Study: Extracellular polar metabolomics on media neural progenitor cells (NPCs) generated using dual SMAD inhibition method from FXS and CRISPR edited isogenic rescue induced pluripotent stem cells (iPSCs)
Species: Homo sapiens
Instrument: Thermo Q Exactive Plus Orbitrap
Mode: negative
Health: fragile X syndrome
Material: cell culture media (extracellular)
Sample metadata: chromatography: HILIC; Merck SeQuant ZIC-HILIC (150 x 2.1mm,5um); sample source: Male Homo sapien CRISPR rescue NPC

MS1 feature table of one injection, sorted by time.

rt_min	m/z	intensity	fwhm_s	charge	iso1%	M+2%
4.96	157.086	7.8e4	10	-	-	-
4.96	185.111	7.8e4	10	-	-	-
4.96	168.049	7.7e4	9	-	-	-
4.96	132.081	7.3e4	6	-	-	-
4.96	164.034	6.3e4	11	-	-	-
4.98	192.087	7.5e5	39	-	-	-
4.98	292.140	1.5e5	17	-	-	-
4.98	154.050	8.2e4	6	-	-	-
4.98	138.055	7.7e4	13	-	-	-
5.01	202.108	1.0e5	20	-	-	-
5.01	210.931	9.8e4	7	-	-	-
5.01	296.086	8.3e4	14	-	-	-
5.01	175.017	6.5e4	6	-	-	-
5.03	155.070	1.2e5	24	-	-	-
5.03	94.982	1.1e5	13	-	-	-
5.03	273.111	6.2e4	4	-	-	-
5.06	123.901	6.0e5	6	-	-	-
5.06	90.970	3.8e5	6	-	-	-
5.06	353.049	3.6e5	4	-	-	-
5.06	135.970	3.2e5	120	-	-	-
5.06	136.990	3.0e5	6	-	-	-
5.06	129.935	2.7e5	6	-	-	-
5.06	114.935	2.2e5	17	-	-	-
5.06	91.039	1.9e5	19	-	-	-
5.06	74.992	1.8e5	29	-	-	-
5.06	220.101	1.4e5	3	-	-	-
5.06	235.953	1.3e5	4	-	-	-
5.06	217.072	1.1e5	7	-	-	-
5.06	139.003	9.0e4	13	-	-	-
5.06	164.057	6.5e4	7	-	-	-
5.06	167.045	6.4e4	6	-	-	-
5.08	295.082	5.9e5	14	-	-	-
5.08	170.996	5.4e5	107	-	-	-
5.08	251.107	3.2e5	14	1	11	-
5.08	406.903	2.8e5	49	-	-	-
5.08	233.924	2.2e5	33	-	-	-
5.08	234.921	1.9e5	23	-	-	-
5.08	126.055	1.2e5	40	-	-	-
5.08	294.888	1.0e5	16	-	-	-
5.08	311.902	9.2e4	15	-	-	-
5.08	139.039	8.9e4	16	-	-	-
5.08	288.909	6.9e4	26	-	-	-
5.08	268.069	6.6e4	21	-	-	-
5.08	293.891	1.1e5	20	1	9	10
5.10	122.975	3.8e5	17	-	-	-
5.10	160.061	3.1e5	16	-	-	-
5.10	137.939	1.4e5	30	-	-	-
5.10	370.869	1.1e5	40	-	-	-
5.10	144.019	8.3e4	6	-	-	-
5.10	170.081	8.3e4	13	-	-	-
5.10	134.972	7.2e4	13	-	-	-
5.13	292.892	5.4e5	18	-	-	-
5.13	77.968	3.6e5	67	-	-	-
5.13	135.944	3.5e5	126	-	-	-
5.13	310.902	3.5e5	18	-	-	-
5.13	158.958	2.6e5	11	-	-	-
5.13	147.029	2.3e5	14	-	-	-
5.13	253.032	2.2e5	21	-	-	-
5.13	88.996	1.6e5	7	-	-	-
5.13	286.912	1.4e5	36	-	-	-
5.13	100.003	1.0e5	16	-	-	-
5.13	175.025	6.6e4	6	-	-	-
5.13	192.066	6.5e4	6	-	-	-
5.15	173.957	7.0e5	23	-	-	-
5.15	89.020	5.1e5	7	-	-	-
5.15	174.954	4.3e5	21	-	-	-
5.15	97.028	3.7e5	129	-	-	-
5.15	155.946	3.3e5	20	-	-	-
5.15	94.028	2.6e5	63	-	-	-
5.15	76.003	2.3e5	7	-	-	-
5.15	94.003	2.3e5	11	-	-	-
5.15	194.939	1.8e5	19	-	-	-
5.15	142.040	1.6e5	16	-	-	-
5.15	97.003	1.3e5	10	-	-	-
5.15	114.055	1.3e5	54	-	-	-
5.15	117.054	1.2e5	27	-	-	-
5.15	201.089	1.1e5	14	-	-	-
5.15	115.050	1.1e5	10	-	-	-
5.15	192.052	9.3e4	10	-	-	-
5.15	226.084	7.8e4	7	-	-	-
5.15	503.014	8.2e4	11	1	25	15
5.17	270.976	4.6e5	9	-	-	-
5.17	288.986	3.2e5	9	-	-	-
5.17	91.021	2.6e5	70	-	-	-
5.17	89.030	2.2e5	7	-	-	-
5.17	269.979	1.6e5	7	-	-	-
5.17	425.037	1.1e5	9	1	11	-
5.17	192.997	8.6e4	6	-	-	-
5.20	79.956	2.8e5	10	-	-	-
5.20	162.022	1.3e5	13	-	-	-
5.20	165.066	1.2e5	13	-	-	-
5.20	137.071	9.2e4	17	-	-	-
5.20	328.925	7.3e4	27	-	-	-
5.22	184.062	3.5e5	19	-	-	-
5.22	116.024	3.0e5	19	-	-	-
5.22	84.008	2.8e5	123	-	-	-
5.22	138.030	2.2e5	16	-	-	-
5.22	304.053	2.0e5	7	1	27	8
5.22	146.054	2.0e5	7	-	-	-
5.22	165.077	1.9e5	19	-	-	-
5.22	158.071	1.8e5	16	-	-	-
5.22	283.164	1.5e5	7	-	-	-
5.22	140.045	1.3e5	6	-	-	-
5.22	172.070	1.3e5	17	-	-	-
5.22	188.093	1.3e5	17	-	-	-
5.22	108.032	1.3e5	10	-	-	-
5.22	346.924	1.2e5	14	1	15	10
5.22	158.054	1.2e5	6	-	-	-
5.22	268.946	1.1e5	9	-	-	-
5.22	146.045	1.0e5	11	-	-	-
5.22	165.040	9.6e4	10	-	-	-
5.22	187.098	9.6e4	6	-	-	-
5.22	150.041	9.1e4	110	-	-	-
5.22	248.057	7.8e4	8	-	-	-
5.22	408.899	6.5e4	37	-	-	-
5.22	141.029	6.4e4	9	-	-	-
5.25	198.078	6.1e5	19	-	-	-
5.25	172.051	1.7e5	6	-	-	-
5.25	211.073	1.6e5	9	-	-	-
5.25	169.051	1.6e5	17	-	-	-
5.25	203.057	1.6e5	107	-	-	-
5.25	230.068	1.5e5	7	-	-	-
5.25	223.073	1.5e5	3	-	-	-
5.25	176.082	1.4e5	17	-	-	-
5.25	269.116	1.3e5	4	-	-	-
5.25	182.046	1.3e5	14	-	-	-
5.25	158.035	1.3e5	6	-	-	-
5.25	220.083	1.2e5	4	-	-	-
5.25	197.083	1.1e5	6	-	-	-
5.25	115.029	1.0e5	6	-	-	-
5.25	212.057	9.1e4	6	-	-	-
5.25	180.077	9.1e4	6	-	-	-
5.25	190.061	8.9e4	6	-	-	-
5.25	217.072	8.6e4	9	-	-	-
5.25	157.086	8.5e4	11	-	-	-
5.25	258.100	8.3e4	6	-	-	-
5.25	279.100	6.6e4	4	-	-	-
5.25	245.079	6.6e4	4	-	-	-
5.25	94.950	6.5e4	7	-	-	-
5.27	186.045	7.8e5	14	-	-	-
5.27	121.028	2.0e5	40	-	-	-
5.27	108.044	1.6e5	20	-	-	-
5.27	391.909	1.4e5	7	1	17	13
5.27	95.060	7.5e4	9	-	-	-
5.27	154.050	7.4e4	7	-	-	-
5.27	315.928	6.8e4	9	-	-	-
5.27	314.931	6.6e4	10	-	-	-
5.27	236.953	6.3e4	7	-	-	-
5.29	313.931	6.9e5	9	-	-	-
5.29	94.040	9.1e4	10	-	-	-
5.29	225.926	6.8e4	3	-	-	-
5.32	235.953	6.9e5	10	-	-	-
5.32	221.012	5.6e5	14	-	-	-
5.32	71.012	4.7e5	16	-	-	-
5.32	132.090	1.5e5	13	-	-	-
5.32	96.968	7.2e4	6	-	-	-
5.32	322.069	3.6e5	10	1	12	5
5.32	355.062	9.5e4	6	-	-	-
5.34	152.001	5.4e5	20	-	-	-
5.34	489.034	3.1e5	6	1	23	-
5.34	103.039	3.0e5	43	-	-	-
5.34	123.008	2.7e5	23	-	-	-
5.34	89.018	2.2e5	19	-	-	-
5.34	94.992	1.8e5	36	-	-	-
5.34	114.935	1.6e5	13	-	-	-
5.34	284.027	9.3e4	10	-	-	-
5.36	89.032	2.3e5	9	-	-	-
5.36	135.043	1.9e5	121	-	-	-
5.36	100.984	8.7e4	6	-	-	-
5.36	172.969	7.1e4	9	-	-	-
5.37	549.014	1.3e5	7	-	-	-
5.39	244.897	8.2e4	4	-	-	-
5.39	154.086	7.6e4	6	-	-	-
5.39	153.055	6.9e4	6	-	-	-
5.39	165.018	6.8e4	9	-	-	-
5.39	93.977	6.6e4	7	-	-	-
5.39	138.055	6.5e4	10	-	-	-
5.39	385.052	6.2e4	4	-	-	-
5.39	419.043	6.1e4	7	-	-	-
5.39	338.043	1.6e5	5	-	-	-
5.39	241.898	9.1e4	5	-	-	-
5.41	128.071	1.2e5	11	-	-	-
5.44	142.086	1.5e5	14	-	-	-
5.44	105.018	1.4e5	34	-	-	-
5.44	491.132	8.4e4	7	-	-	-
5.44	126.055	8.3e4	18	-	-	-
5.44	179.034	7.8e4	8	-	-	-
5.46	89.026	8.3e5	13	-	-	-
5.46	237.129	2.7e5	2	-	-	-
5.46	237.135	8.6e4	3	-	-	-
5.48	119.034	2.8e5	124	-	-	-
5.48	227.201	1.8e5	66	-	-	-
5.48	199.170	1.7e5	71	-	-	-
5.48	293.049	1.3e5	4	-	-	-
5.51	87.007	7.7e5	14	-	-	-
5.51	96.983	2.7e5	4	-	-	-
5.51	277.071	2.1e5	11	-	-	-
5.51	579.208	1.6e5	3	-	-	-
5.51	237.158	1.3e5	4	-	-	-
5.53	115.075	2.8e5	71	-	-	-
5.53	237.144	3.0e5	6	-	-	-
5.53	237.035	2.4e5	7	-	-	-
5.55	241.091	3.7e5	14	-	-	-
5.56	237.052	8.4e5	7	-	-	-
5.56	475.235	2.4e5	4	-	-	-
5.58	173.082	6.9e5	7	-	-	-
5.58	162.066	6.5e5	11	-	-	-
5.58	213.089	6.2e5	10	-	-	-
5.58	165.077	3.6e5	6	-	-	-
5.58	108.055	3.4e5	8	-	-	-
5.58	203.093	3.3e5	6	-	-	-
5.58	161.082	3.0e5	6	-	-	-
5.58	253.086	5.0e5	8	-	-	-
5.58	225.089	3.6e5	10	-	-	-
5.60	251.071	7.8e5	6	-	-	-
5.60	189.077	7.8e5	8	-	-	-
5.60	94.971	7.6e5	13	-	-	-
5.60	175.062	7.1e5	7	-	-	-
5.60	172.062	6.7e5	6	-	-	-
5.60	198.078	6.3e5	8	-	-	-
5.60	146.071	6.1e5	10	-	-	-
5.60	187.062	5.8e5	4	-	-	-
5.60	177.077	4.8e5	7	-	-	-
5.60	160.051	4.8e5	8	-	-	-
5.60	158.046	4.3e5	6	-	-	-
5.60	193.065	3.8e5	7	-	-	-
5.60	116.024	3.7e5	8	-	-	-
5.60	184.062	3.6e5	7	-	-	-
5.60	235.327	2.6e5	15	-	-	-
5.62	951.389	6.6e5	10	1	37	-
5.62	240.084	3.4e5	16	-	-	-
5.62	118.798	3.1e5	15	-	-	-
5.62	714.292	2.9e5	10	-	-	-
5.63	448.180	5.2e5	27	-	-	-
5.65	81.950	5.0e5	11	-	-	-
5.65	136.005	4.5e5	6	-	-	-
5.65	97.181	3.7e5	15	-	-	-
5.65	110.023	2.6e5	13	-	-	-
5.67	134.048	2.8e5	6	-	-	-
5.69	237.148	4.9e5	7	-	-	-
5.69	277.071	2.5e5	16	-	-	-
5.72	123.008	4.0e5	127	-	-	-
5.72	241.086	2.4e5	10	-	-	-
5.72	129.091	2.3e5	10	-	-	-
5.74	80.964	6.1e5	4	-	-	-
5.77	225.088	3.4e5	3	-	-	-
5.79	443.098	5.8e5	18	-	-	-
5.81	96.976	7.2e5	51	-	-	-
5.81	237.056	5.9e5	6	-	-	-
5.81	163.112	3.2e5	110	-	-	-
5.81	227.201	2.0e5	17	-	-	-
5.81	109.028	1.6e5	94	-	-	-
5.83	191.057	1.5e5	18	-	-	-
5.83	155.035	1.1e5	6	-	-	-
5.84	260.077	1.1e5	8	-	-	-
5.86	148.050	7.6e5	11	-	-	-
5.86	82.040	5.5e5	41	-	-	-
5.86	86.023	3.2e5	106	-	-	-
5.86	95.024	3.1e5	18	-	-	-
5.86	114.018	2.7e5	17	-	-	-
5.86	138.066	2.5e5	21	-	-	-
5.86	171.102	1.5e5	63	-	-	-
5.86	94.040	1.2e5	6	-	-	-
5.86	140.045	1.1e5	8	-	-	-
5.86	100.003	9.4e4	11	-	-	-
5.86	95.060	9.1e4	7	-	-	-
5.86	241.217	6.8e4	77	-	-	-
5.86	397.167	6.3e4	4	-	-	-
5.88	434.110	3.9e5	6	-	-	-
5.88	516.223	2.8e5	10	-	-	-
5.88	108.977	2.7e5	8	-	-	-
5.88	115.075	2.7e5	110	-	-	-
5.88	94.991	1.8e5	13	-	-	-
5.88	126.055	1.3e5	91	-	-	-
5.88	127.938	1.1e5	83	-	-	-
5.88	116.049	1.1e5	6	-	-	-
5.88	158.060	1.1e5	9	-	-	-
5.88	425.172	7.8e4	3	-	-	-
5.89	423.130	2.2e5	18	-	-	-
5.90	133.059	2.1e5	16	-	-	-
5.90	158.071	1.7e5	13	-	-	-
5.90	148.062	1.6e5	81	-	-	-
5.90	162.893	1.2e5	76	-	-	-
5.90	176.046	1.0e5	11	-	-	-
5.90	149.054	6.1e4	6	-	-	-
5.91	414.101	9.0e4	7	-	-	-
5.91	294.102	8.5e4	10	-	-	-
5.91	269.212	6.3e4	93	-	-	-
5.93	74.006	3.5e5	16	-	-	-
5.93	315.069	1.3e5	17	-	-	-
5.93	168.066	6.2e4	10	-	-	-
5.93	513.146	4.0e5	21	1	20	-
5.93	579.208	3.4e5	24	1	23	-
5.93	225.089	3.3e5	10	-	-	-
5.93	228.089	2.4e5	13	-	-	-
5.93	255.100	1.9e5	5	-	-	-
5.93	243.099	1.6e5	5	-	-	-
5.93	230.104	1.5e5	10	-	-	-
5.93	241.084	1.5e5	6	-	-	-
5.93	229.084	1.4e5	7	-	-	-
5.93	267.100	1.4e5	5	-	-	-
5.93	227.104	1.4e5	6	-	-	-
5.93	242.104	1.4e5	77	-	-	-
5.93	223.073	1.4e5	10	-	-	-
5.93	239.104	1.3e5	3	-	-	-
5.93	224.094	1.3e5	5	-	-	-
5.93	226.073	1.3e5	4	-	-	-
5.93	257.115	1.2e5	3	-	-	-
5.93	232.084	1.2e5	6	-	-	-
5.93	282.111	1.1e5	4	-	-	-
5.93	251.105	1.0e5	6	-	-	-
5.93	252.100	1.0e5	9	-	-	-
5.93	264.100	1.0e5	3	-	-	-
5.93	266.116	9.5e4	5	-	-	-
5.93	278.116	9.1e4	11	-	-	-
5.93	249.089	7.6e4	13	-	-	-
5.93	417.155	7.1e4	10	-	-	-
5.93	269.116	6.8e4	14	-	-	-
5.93	246.099	6.7e4	14	-	-	-
5.95	143.107	2.6e5	113	-	-	-
5.95	161.082	1.8e5	18	-	-	-
5.95	549.014	1.5e5	12	-	-	-
5.95	138.055	6.6e4	9	-	-	-
5.96	352.064	4.4e5	14	1	15	-
5.98	90.008	6.4e5	114	-	-	-
5.98	98.023	6.1e5	11	-	-	-
5.98	196.010	4.9e5	16	-	-	-
5.98	210.078	2.3e5	20	-	-	-
5.98	146.054	1.6e5	17	-	-	-
5.98	138.030	1.5e5	13	-	-	-
5.98	155.035	1.3e5	7	-	-	-
5.98	120.900	1.2e5	51	-	-	-
5.98	199.062	1.1e5	11	-	-	-
5.98	170.046	9.6e4	14	-	-	-
5.98	142.040	9.2e4	6	-	-	-
5.98	115.014	8.6e4	9	-	-	-
5.98	258.099	8.4e4	11	-	-	-
5.98	174.041	7.9e4	6	-	-	-
5.98	117.045	6.9e4	6	-	-	-
5.98	172.051	6.8e4	10	-	-	-
5.98	375.135	1.1e5	10	-	-	-
5.98	419.043	9.9e4	10	-	-	-
6.00	96.976	7.8e5	13	-	-	-
6.00	146.045	7.5e5	16	-	-	-
6.00	171.067	7.4e5	18	-	-	-
6.00	131.035	6.6e5	6	-	-	-
6.00	137.034	5.3e5	30	-	-	-
6.00	150.066	5.1e5	21	-	-	-
6.00	157.122	5.0e5	244	-	-	-
6.00	144.056	3.6e5	21	-	-	-
6.00	173.046	2.7e5	20	-	-	-
6.00	146.035	2.7e5	47	-	-	-
6.00	126.019	2.2e5	44	-	-	-
6.00	214.073	2.1e5	18	-	-	-
6.00	158.046	1.8e5	18	-	-	-
6.00	183.067	1.8e5	18	-	-	-
6.00	116.034	1.7e5	39	-	-	-
6.00	94.976	1.6e5	10	-	-	-
6.00	77.005	1.5e5	13	-	-	-
6.00	164.082	1.4e5	17	-	-	-
6.00	191.093	1.2e5	16	-	-	-
6.00	203.057	1.1e5	9	-	-	-
6.00	169.051	1.0e5	18	-	-	-
6.00	177.041	9.6e4	9	-	-	-
6.00	182.046	9.6e4	14	-	-	-
6.00	115.029	9.2e4	18	-	-	-
6.00	110.043	9.1e4	17	-	-	-
6.00	139.039	8.9e4	14	-	-	-
6.00	190.061	7.9e4	9	-	-	-
6.00	189.040	7.7e4	13	-	-	-
6.00	162.030	7.6e4	11	-	-	-
6.02	120.055	7.6e5	24	-	-	-
6.02	133.051	7.2e5	11	-	-	-
6.02	105.045	7.0e5	24	-	-	-
6.02	147.067	4.6e5	21	-	-	-
6.02	185.082	2.0e5	18	-	-	-
6.02	165.077	1.7e5	41	-	-	-
6.02	114.935	1.5e5	11	-	-	-
6.02	135.066	1.4e5	18	-	-	-
6.02	176.057	1.3e5	77	-	-	-
6.02	199.073	1.1e5	17	-	-	-
6.02	118.003	9.5e4	13	-	-	-
6.02	122.071	9.1e4	46	-	-	-
6.02	136.039	8.8e4	17	-	-	-
6.02	213.077	8.7e4	9	-	-	-
6.02	458.182	8.5e4	16	-	-	-
6.02	141.066	8.2e4	10	-	-	-
6.02	147.055	8.0e4	14	-	-	-
6.02	96.044	7.2e4	10	-	-	-
6.02	108.032	6.9e4	6	-	-	-
6.05	173.008	2.2e5	46	-	-	-
6.05	93.044	1.9e5	17	-	-	-
6.05	369.976	1.4e5	13	-	-	-
6.05	218.103	1.1e5	41	-	-	-
6.05	154.959	9.2e4	34	-	-	-
6.07	80.964	7.4e5	21	-	-	-
6.07	79.956	3.5e5	29	-	-	-
6.07	144.029	3.1e5	24	-	-	-
6.07	74.992	1.4e5	14	-	-	-
6.07	160.896	1.2e5	49	-	-	-
